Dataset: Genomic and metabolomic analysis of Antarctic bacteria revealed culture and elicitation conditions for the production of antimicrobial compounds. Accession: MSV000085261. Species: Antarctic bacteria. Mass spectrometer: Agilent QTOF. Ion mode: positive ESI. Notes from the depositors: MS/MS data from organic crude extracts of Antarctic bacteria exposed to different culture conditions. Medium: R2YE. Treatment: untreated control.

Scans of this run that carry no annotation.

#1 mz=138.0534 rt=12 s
strong (>30%): 138.056 81.937
medium (5-30%): 55.934 94.069
weak (<5%): 92.052 96.938 70.063 73.936 97.969 96.077

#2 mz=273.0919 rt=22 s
strong (>30%): 273.094
medium (5-30%): 185.043
weak (<5%): 186.047 213.201 139.057 229.894 140.075 216.053 219.084 212.955

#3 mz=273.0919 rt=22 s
strong (>30%): 273.093 113.055 185.042
medium (5-30%): 111.041 112.042 83.057 187.047 70.062 61.996 244.016

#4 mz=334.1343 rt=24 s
strong (>30%): 154.092 198.128 98.068 148.997 70.062 81.988 150.947 155.007 67.052
medium (5-30%): 162.090

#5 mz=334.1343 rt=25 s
strong (>30%): 334.137
medium (5-30%): 198.121
weak (<5%): 219.927 319.029 290.117 96.997 277.004 224.098

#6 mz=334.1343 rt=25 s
strong (>30%): 198.122
medium (5-30%): 199.123 154.096 290.112
weak (<5%): 67.016 306.061 300.107

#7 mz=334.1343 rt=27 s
strong (>30%): 334.135
medium (5-30%): 198.121 299.076 317.083 319.035
weak (<5%): 237.081 222.069 290.116 264.910 244.977

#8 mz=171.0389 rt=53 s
strong (>30%): 73.043 129.032 101.036
medium (5-30%): 146.063 132.047 143.048 130.036 70.028 128.052
weak (<5%): 74.026

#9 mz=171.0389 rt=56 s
strong (>30%): 73.041 132.046 146.060 118.066
medium (5-30%): 120.046 74.025 101.036 129.031 128.052 74.043

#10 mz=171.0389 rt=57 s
strong (>30%): 73.018 132.019 146.034 118.038 120.018 101.011
medium (5-30%): 128.025 70.006 91.029 129.002

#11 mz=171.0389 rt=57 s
strong (>30%): 92.027 65.017 77.017 91.029 117.032 101.017
medium (5-30%): 74.001 51.002 89.018 102.015

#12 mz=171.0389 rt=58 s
strong (>30%): 129.002 73.018 132.018 101.012 146.034
medium (5-30%): 70.005 118.048 117.043 147.029 55.914

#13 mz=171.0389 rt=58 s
strong (>30%): 92.025 117.031 77.017 91.030 74.000 65.017
medium (5-30%): 128.024 51.003 146.036 73.016

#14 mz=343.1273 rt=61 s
strong (>30%): 213.055 132.034 111.035 112.066 68.037 238.037 227.129 55.012 94.018 109.038

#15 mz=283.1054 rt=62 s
strong (>30%): 211.077 239.074 167.054 247.077 235.078 265.086
medium (5-30%): 212.077 222.072 237.087 240.075

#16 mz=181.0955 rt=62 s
strong (>30%): 154.056 125.063 70.058 127.046
medium (5-30%): 84.037 135.084 153.091 155.058 126.066 128.041

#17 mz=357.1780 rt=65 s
strong (>30%): 223.123
medium (5-30%): 224.125 69.031 57.033 53.036 93.067 235.116
weak (<5%): 121.080 120.081 71.010

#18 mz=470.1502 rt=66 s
strong (>30%): 470.154
medium (5-30%): 334.137 335.145 316.123
weak (<5%): 198.120 199.124 180.108 290.104 349.163 442.135

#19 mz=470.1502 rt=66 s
strong (>30%): 198.120
medium (5-30%): 180.109 154.091 334.135 159.003
weak (<5%): 199.121 233.085 155.087 138.088 97.072

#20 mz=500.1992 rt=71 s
strong (>30%): 500.202
medium (5-30%): 364.184 346.173 194.083 483.070 351.079
weak (<5%): 365.196 193.128 137.020 458.075

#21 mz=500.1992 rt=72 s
strong (>30%): 364.185 194.080 365.194 346.166
medium (5-30%): 457.062 210.158 439.036 500.203 228.170 229.169

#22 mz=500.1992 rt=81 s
strong (>30%): 364.151
medium (5-30%): 194.047 365.155 346.140 290.065 347.142 195.054 291.072 228.134 136.991

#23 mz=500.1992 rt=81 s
strong (>30%): 364.153 194.047
medium (5-30%): 346.140 365.154 210.122
weak (<5%): 195.048 366.153 126.058 320.125 193.096

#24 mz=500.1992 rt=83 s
strong (>30%): 500.199 364.186 260.053 194.083 365.192
medium (5-30%): 365.098 84.080 346.171 184.142 366.200

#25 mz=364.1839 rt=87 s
strong (>30%): 364.188
medium (5-30%): 154.087 194.081 82.068 211.103 167.122
weak (<5%): 126.091 69.032 229.172 321.112

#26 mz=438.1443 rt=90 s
strong (>30%): 255.009 285.073 303.080 246.017 196.059 56.025 84.050 70.038 136.990 259.055

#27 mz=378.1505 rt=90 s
strong (>30%): 243.052
medium (5-30%): 244.053 120.044 257.072 277.097 362.036 183.080 235.083
weak (<5%): 320.097 361.142

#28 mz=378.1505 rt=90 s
strong (>30%): 243.051 198.030
medium (5-30%): 172.053 244.054 199.033 200.053 257.069 173.053 214.063
weak (<5%): 186.070

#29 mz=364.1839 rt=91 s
strong (>30%): 136.989 58.038
medium (5-30%): 86.065 84.014 145.100 56.025 112.080 69.043 72.015 84.048

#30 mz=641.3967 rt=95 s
strong (>30%): 641.403 415.228
medium (5-30%): 416.240 417.254 625.407 159.085 86.098 284.140 623.396 483.313

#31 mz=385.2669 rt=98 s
strong (>30%): 156.104 157.111
medium (5-30%): 286.018 253.100 230.096 339.124 269.180
weak (<5%): 202.106 343.072 327.182

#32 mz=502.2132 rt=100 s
strong (>30%): 502.217 484.205 364.184
medium (5-30%): 485.207 382.194 194.083 279.134 211.144 177.107 486.216

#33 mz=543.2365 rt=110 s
strong (>30%): 195.065 281.099 353.158 267.123 299.109 385.147 282.104
medium (5-30%): 213.076 354.160 367.133

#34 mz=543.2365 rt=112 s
strong (>30%): 543.244
medium (5-30%): 245.183 256.148
weak (<5%): 268.071 402.226 379.061 353.154 427.400 439.189

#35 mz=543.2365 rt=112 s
strong (>30%): 543.243
medium (5-30%): 177.087 213.068 199.153 526.190 165.090 256.093 205.137 463.161 353.151

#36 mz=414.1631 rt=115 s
strong (>30%): 414.164
medium (5-30%): 234.120 278.142 141.098 116.106 278.165
weak (<5%): 280.150 372.185 211.106 401.720

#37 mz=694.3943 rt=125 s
strong (>30%): 694.400 538.247
medium (5-30%): 340.109 566.277 440.193 453.195 581.311 539.263 676.401 494.224

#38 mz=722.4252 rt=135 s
strong (>30%): 722.434
weak (<5%): 704.432 566.278 496.241 368.712 276.091 452.160 323.798 609.325 720.666

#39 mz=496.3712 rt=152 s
strong (>30%): 203.157 468.399 294.264 86.113 266.270 355.311 181.181 469.398
medium (5-30%): 267.274 425.344

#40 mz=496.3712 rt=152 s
strong (>30%): 86.115 355.310
medium (5-30%): 468.390 79.069 294.271 203.162 356.311 469.400 253.207 284.278

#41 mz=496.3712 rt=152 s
strong (>30%): 86.115
medium (5-30%): 112.129 284.275 172.152 181.182 69.087 97.117 266.269 195.200 160.156

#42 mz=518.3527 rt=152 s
strong (>30%): 447.340 401.324

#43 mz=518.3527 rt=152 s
strong (>30%): 447.337 154.105 291.185 334.256 137.043
medium (5-30%): 401.356 447.953 317.252 315.283
weak (<5%): 448.344

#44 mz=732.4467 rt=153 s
strong (>30%): 732.455
weak (<5%): 619.363 686.450 670.417

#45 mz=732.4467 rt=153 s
strong (>30%): 732.454
weak (<5%): 592.534 506.275 557.333 441.230 462.260 591.527 419.254

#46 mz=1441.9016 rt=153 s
strong (>30%): 732.449 733.454
medium (5-30%): 734.459 738.499 589.502 591.525 735.475 775.498 164.008 732.573

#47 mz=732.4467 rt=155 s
strong (>30%): 732.450
medium (5-30%): 591.531 71.090
weak (<5%): 242.279 678.438 626.349 592.535

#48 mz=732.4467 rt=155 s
strong (>30%): 732.450
medium (5-30%): 591.533 592.521 592.544 619.379
weak (<5%): 620.351 342.273 589.489 311.301 714.446

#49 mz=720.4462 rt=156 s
strong (>30%): 720.449
weak (<5%): 706.491 121.027 717.385 679.409

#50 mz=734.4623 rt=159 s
strong (>30%): 734.471
weak (<5%): 621.376

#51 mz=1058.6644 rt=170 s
strong (>30%): 1058.676
weak (<5%): 1058.922

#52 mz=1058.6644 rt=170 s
strong (>30%): 1058.676
weak (<5%): 481.260

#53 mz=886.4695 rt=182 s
strong (>30%): 886.478
medium (5-30%): 830.428
weak (<5%): 612.251 161.032 831.414 832.433 829.593 852.692 515.825 694.487

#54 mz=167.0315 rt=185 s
strong (>30%): 149.028 121.034
medium (5-30%): 150.032 93.038 122.039 108.046 154.079 150.069 94.041 133.048

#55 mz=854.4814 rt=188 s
strong (>30%): 729.093 771.128 837.612 837.422 631.206 583.879 849.281 841.519
medium (5-30%): 794.208 467.270

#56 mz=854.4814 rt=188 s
strong (>30%): 605.422 309.204 219.174 81.028 800.404 569.443 608.578 799.439
medium (5-30%): 554.491 798.461

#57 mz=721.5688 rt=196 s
strong (>30%): 721.578
medium (5-30%): 397.273
weak (<5%): 59.058 659.384 465.343 398.274 716.977 661.461

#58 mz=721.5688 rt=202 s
strong (>30%): 721.576
medium (5-30%): 397.277
weak (<5%): 679.438 60.067 718.969 404.205 398.287 718.463 287.256 674.981

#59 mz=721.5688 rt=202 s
strong (>30%): 397.273
medium (5-30%): 398.274 59.049 89.057 483.287 398.294 511.265 493.241 348.301 349.307

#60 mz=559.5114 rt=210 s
strong (>30%): 559.517
weak (<5%): 531.055
